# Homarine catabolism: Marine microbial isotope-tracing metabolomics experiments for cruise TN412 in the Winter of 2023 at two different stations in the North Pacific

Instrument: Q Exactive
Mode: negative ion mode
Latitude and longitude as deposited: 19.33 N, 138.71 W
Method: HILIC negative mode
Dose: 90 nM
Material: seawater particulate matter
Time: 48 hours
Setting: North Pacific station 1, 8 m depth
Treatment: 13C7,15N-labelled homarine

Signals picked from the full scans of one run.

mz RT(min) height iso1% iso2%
187.061 10.69 4.8e4 - -
293.177 10.73 1.8e4 - -
99.044 10.73 1.7e4 - -
268.914 10.75 5.4e4 - -
377.086 10.75 2.1e4 - -
61.002 10.76 9.2e4 - -
198.954 10.76 4.2e4 - -
123.948 10.78 2.3e4 - -
140.001 10.80 3.9e4 - -
253.093 10.80 3.8e4 - -
91.029 10.80 2.3e4 - -
132.056 10.80 2.1e4 - -
289.070 10.81 2.0e5 12 34
65.013 10.81 3.3e4 - -
109.040 10.81 3.0e4 - -
93.017 10.81 1.3e4 - -
349.888 10.81 1.3e4 - -
248.053 10.83 1.4e5 - -
159.066 10.83 1.7e4 - -
171.019 10.86 1.7e4 - -
212.877 10.86 1.7e4 - -
61.027 10.87 3.2e4 - -
289.877 10.87 1.9e4 - -
130.956 10.89 2.6e4 - -
163.039 10.89 1.6e4 - -
129.018 10.90 1.1e5 - -
219.045 10.90 8.4e4 - -
181.071 10.90 4.3e4 - -
190.936 10.90 1.9e4 - -
217.048 10.92 2.2e5 - -
290.874 10.94 3.5e4 - -
327.120 10.94 3.4e4 - -
172.957 10.95 2.0e4 - -
114.935 10.95 1.8e4 - -
100.970 10.95 1.6e4 - -
150.887 10.95 1.5e4 - -
112.958 10.95 1.5e4 - -
157.050 10.95 1.3e4 - -
61.002 10.97 1.1e5 - -
69.008 10.97 1.7e4 - -
154.017 10.98 1.3e5 - -
61.998 10.98 3.6e4 - -
167.020 11.01 7.6e4 - -
157.010 11.01 3.2e4 - -
130.050 11.01 2.9e4 - -
90.970 11.01 1.6e4 - -
197.807 11.01 1.6e4 - -
114.019 11.01 1.5e4 - -
87.008 11.03 1.4e5 - -
149.045 11.03 7.9e4 - -
191.056 11.03 5.0e4 - -
199.004 11.03 1.7e4 - -
128.034 11.03 1.5e4 - -
287.880 11.05 3.1e4 - -
162.982 11.05 1.5e4 - -
127.039 11.05 1.0e4 - -
100.003 11.08 2.7e4 - -
155.014 11.08 1.4e4 - -
116.034 11.08 1.3e4 - -
106.040 11.09 1.3e5 - -
232.925 11.09 1.7e4 - -
68.995 11.11 7.1e4 - -
132.921 11.12 3.0e4 - -
127.942 11.12 1.8e4 - -
249.056 11.12 1.6e4 - -
62.991 11.12 1.4e4 - -
116.933 11.12 1.1e4 - -
71.013 11.14 9.6e4 - -
148.891 11.14 4.6e4 - -
144.991 11.14 4.4e4 - -
173.081 11.14 2.7e4 - -
382.487 11.14 1.6e4 - -
328.169 11.14 1.5e4 - -
99.044 11.14 1.2e4 - -
117.055 11.14 1.2e4 - -
89.023 11.15 1.2e5 - -
203.056 11.15 8.9e4 - -
166.075 11.15 6.3e4 - -
149.067 11.15 5.6e4 - -
98.973 11.15 4.9e4 - -
72.992 11.15 4.8e4 - -
409.987 11.15 3.2e4 - -
122.084 11.15 3.1e4 - -
166.081 11.15 2.6e4 - -
515.993 11.15 2.0e4 - -
411.984 11.15 1.5e4 - -
117.018 11.17 1.8e5 - -
89.969 11.17 1.3e5 - -
355.985 11.17 3.7e4 - -
131.034 11.17 3.6e4 - -
838.006 11.17 3.0e4 - -
460.993 11.17 2.1e4 - -
319.241 11.17 2.0e4 - -
165.071 11.17 1.9e4 - -
159.066 11.17 1.9e4 - -
110.916 11.17 1.7e4 - -
172.925 11.17 1.6e4 - -
198.023 11.17 1.6e4 - -
489.492 11.17 1.6e4 - -
123.901 11.17 1.4e4 - -
199.970 11.19 2.5e4 - -
148.064 11.19 1.8e4 - -
123.948 11.20 6.3e4 - -
210.899 11.20 4.0e4 - -
517.990 11.20 2.1e4 - -
676.334 11.20 1.7e4 - -
187.061 11.20 8.8e3 - -
97.972 11.22 6.8e4 - -
328.485 11.22 5.1e4 - -
130.924 11.22 4.3e4 - -
246.982 11.22 4.1e4 - -
106.922 11.22 3.8e4 - -
91.966 11.22 3.2e4 - -
695.333 11.22 3.1e4 - -
837.340 11.22 3.0e4 - -
463.988 11.22 2.9e4 - -
327.486 11.22 2.1e4 - -
840.003 11.22 2.1e4 - -
145.050 11.22 2.1e4 - -
694.003 11.22 1.7e4 - -
383.485 11.22 1.3e4 - -
358.980 11.22 1.3e4 - -
89.969 11.23 1.9e5 - -
193.979 11.23 1.7e5 - -
144.969 11.23 9.1e4 - -
63.991 11.23 7.0e4 - -
329.483 11.23 5.5e4 - -
301.983 11.23 4.8e4 - -
330.482 11.23 4.3e4 - -
108.919 11.23 4.2e4 - -
196.801 11.23 3.6e4 - -
356.983 11.23 3.3e4 - -
299.986 11.23 2.5e4 - -
331.480 11.23 2.4e4 - -
102.019 11.23 1.7e4 - -
197.973 11.25 1.2e5 - -
125.945 11.25 7.2e4 - -
303.980 11.25 5.7e4 - -
62.984 11.25 5.1e4 - -
462.990 11.25 4.1e4 - -
250.976 11.25 4.1e4 - -
694.667 11.25 3.9e4 - -
354.986 11.25 3.2e4 - -
179.055 11.25 3.2e4 - -
84.990 11.25 3.0e4 - -
836.010 11.25 3.0e4 - -
696.665 11.25 2.4e4 - -
305.977 11.25 2.3e4 - -
697.331 11.25 1.8e4 - -
291.210 11.25 1.5e4 - -
407.990 11.25 1.5e4 - -
123.008 11.25 9.6e3 - -
286.880 11.26 2.1e5 - -
117.018 11.26 2.1e5 - -
288.877 11.26 1.4e5 - -
208.902 11.26 7.0e4 - -
194.804 11.26 5.7e4 - -
250.049 11.26 5.1e4 - -
228.866 11.26 3.3e4 - -
226.869 11.26 3.2e4 - -
244.986 11.26 2.6e4 - -
695.998 11.26 2.1e4 - -
194.988 11.26 2.0e4 - -
357.982 11.26 1.9e4 - -
130.992 11.26 1.5e4 - -
280.983 11.26 1.4e4 - -
112.998 11.28 6.1e4 - -
180.989 11.28 2.4e4 - -
230.986 11.28 1.6e4 - -
130.022 11.28 1.4e4 - -
836.676 11.30 1.6e4 - -
88.003 11.31 2.0e5 - -
286.107 11.31 8.4e4 - -
236.114 11.31 5.0e4 - -
348.888 11.33 9.5e4 - -
143.107 11.33 6.2e4 - -
347.891 11.33 3.3e4 - -
344.979 11.33 2.3e4 - -
169.098 11.34 1.1e5 - -
148.863 11.34 1.1e5 - -
118.050 11.34 1.1e5 - -
85.028 11.34 1.0e5 - -
154.880 11.34 7.4e4 - -
162.842 11.34 7.3e4 - -
312.909 11.34 7.2e4 - -
305.088 11.34 6.4e4 - -
110.925 11.34 4.3e4 - -
377.086 11.34 3.6e4 - -
195.811 11.34 3.3e4 - -
103.003 11.34 3.3e4 - -
232.924 11.34 3.0e4 - -
103.039 11.34 3.0e4 - -
283.264 11.36 2.2e5 - -
210.931 11.36 2.1e5 - -
150.886 11.36 2.1e5 - -
268.801 11.36 1.9e5 - -
215.033 11.36 1.7e5 - -
119.946 11.36 1.2e5 - -
237.124 11.36 1.2e5 - -
286.912 11.36 9.7e4 - -
